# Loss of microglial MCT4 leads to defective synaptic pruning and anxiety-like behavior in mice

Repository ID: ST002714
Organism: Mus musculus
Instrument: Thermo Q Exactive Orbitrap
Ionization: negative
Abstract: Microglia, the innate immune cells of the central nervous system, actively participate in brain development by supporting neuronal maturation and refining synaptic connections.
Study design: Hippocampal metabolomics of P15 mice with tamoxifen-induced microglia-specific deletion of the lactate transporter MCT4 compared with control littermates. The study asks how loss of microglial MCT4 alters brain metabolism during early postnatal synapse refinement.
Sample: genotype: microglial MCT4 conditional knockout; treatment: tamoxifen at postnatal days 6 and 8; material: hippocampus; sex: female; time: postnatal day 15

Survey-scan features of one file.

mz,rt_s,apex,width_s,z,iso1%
158.924,234,9.4e3,8,-,-
92.032,234,8.6e3,15,-,-
200.985,234,8.5e3,20,-,-
260.818,234,8.0e3,15,-,-
241.860,234,7.0e3,14,-,-
227.004,234,6.9e3,9,-,-
419.987,234,6.3e3,13,-,-
244.861,234,6.1e3,14,-,-
274.872,235,1.0e5,10,-,-
191.019,235,5.7e4,14,-,-
346.055,235,4.3e4,13,-,-
297.820,235,3.5e4,8,-,-
241.074,235,3.4e4,14,-,-
297.827,235,3.2e4,10,-,-
130.050,235,2.7e4,24,-,-
276.820,235,2.3e4,9,-,-
374.805,235,2.0e4,10,-,-
275.871,235,1.7e4,9,-,-
236.816,235,1.3e4,9,-,-
229.011,235,1.2e4,14,-,-
288.929,235,1.2e4,18,-,-
426.021,235,1.2e4,9,-,-
345.023,235,1.2e4,9,-,-
236.861,235,9.7e3,12,-,-
102.054,235,8.2e3,8,-,-
314.838,235,8.0e3,15,-,-
306.076,235,7.8e3,16,-,-
446.964,235,6.4e3,5,-,-
198.893,235,6.1e3,6,-,-
176.935,235,7.2e4,12,-,-
171.005,235,7.2e4,14,-,-
132.029,235,5.4e4,27,-,-
259.022,235,3.9e4,13,-,-
197.894,235,3.8e4,13,-,-
240.076,235,3.4e4,13,-,-
394.755,235,2.2e4,7,1,37
377.013,235,2.1e4,9,-,-
98.972,235,2.0e4,11,-,-
376.800,235,1.9e4,11,-,-
373.808,235,1.8e4,15,-,-
323.028,235,1.8e4,10,-,-
125.899,235,1.7e4,7,-,-
241.217,235,1.4e4,5,-,-
176.942,235,1.3e4,6,-,-
110.984,235,8.6e3,11,-,-
375.858,235,6.7e3,4,-,-
319.837,235,6.4e3,10,-,-
238.859,235,6.3e3,12,-,-
202.938,235,5.6e3,3,-,-
200.850,235,5.3e3,13,-,-
179.883,235,5.2e3,3,-,-
316.778,236,1.0e5,12,-,-
317.779,236,3.9e4,11,-,-
180.899,236,1.9e4,14,-,-
314.784,236,1.8e4,11,-,-
96.971,236,1.5e4,14,-,-
234.941,236,1.2e4,10,-,-
162.102,236,1.2e4,5,-,-
319.043,236,9.0e3,10,-,-
445.016,236,6.4e3,7,-,-
175.945,236,1.3e4,16,-,-
240.858,236,1.1e4,12,-,-
298.818,236,9.3e3,7,-,-
119.931,236,8.3e3,10,-,-
317.837,236,8.1e3,13,-,-
256.820,236,5.5e3,16,-,-
194.945,236,5.6e4,10,-,-
372.808,236,4.6e4,16,-,-
96.965,236,1.7e4,13,-,-
194.896,236,1.5e4,11,-,-
242.859,236,1.4e4,13,-,-
237.988,236,1.3e4,7,-,-
320.837,236,1.2e4,12,-,-
239.860,236,1.0e4,13,-,-
219.852,236,8.6e3,14,-,-
134.942,236,7.7e3,5,-,-
132.945,237,1.8e4,9,-,-
318.836,237,1.2e4,9,-,-
287.080,237,4.9e3,4,-,-
292.946,237,4.7e3,8,-,-
374.796,237,1.3e4,9,-,-
197.909,237,6.5e3,4,-,-
278.809,237,5.9e3,5,-,-
116.932,238,9.3e4,4,-,-
144.976,238,2.6e4,3,-,-
202.902,238,2.4e4,34,-,-
218.857,238,1.6e4,14,-,-
322.044,238,7.7e3,10,-,-
222.120,238,1.2e4,33,-,-
338.066,238,7.5e3,10,-,-
93.027,238,7.3e3,9,-,-
292.890,238,4.4e3,2,-,-
136.963,240,1.2e4,4,-,-
81.044,240,3.6e3,2,-,-
206.905,240,1.5e4,33,-,-
158.949,240,8.0e3,15,-,-
271.971,241,5.8e3,13,-,-
306.990,241,5.6e3,11,-,-
294.885,241,3.6e3,7,-,-
350.883,242,5.6e3,7,-,-
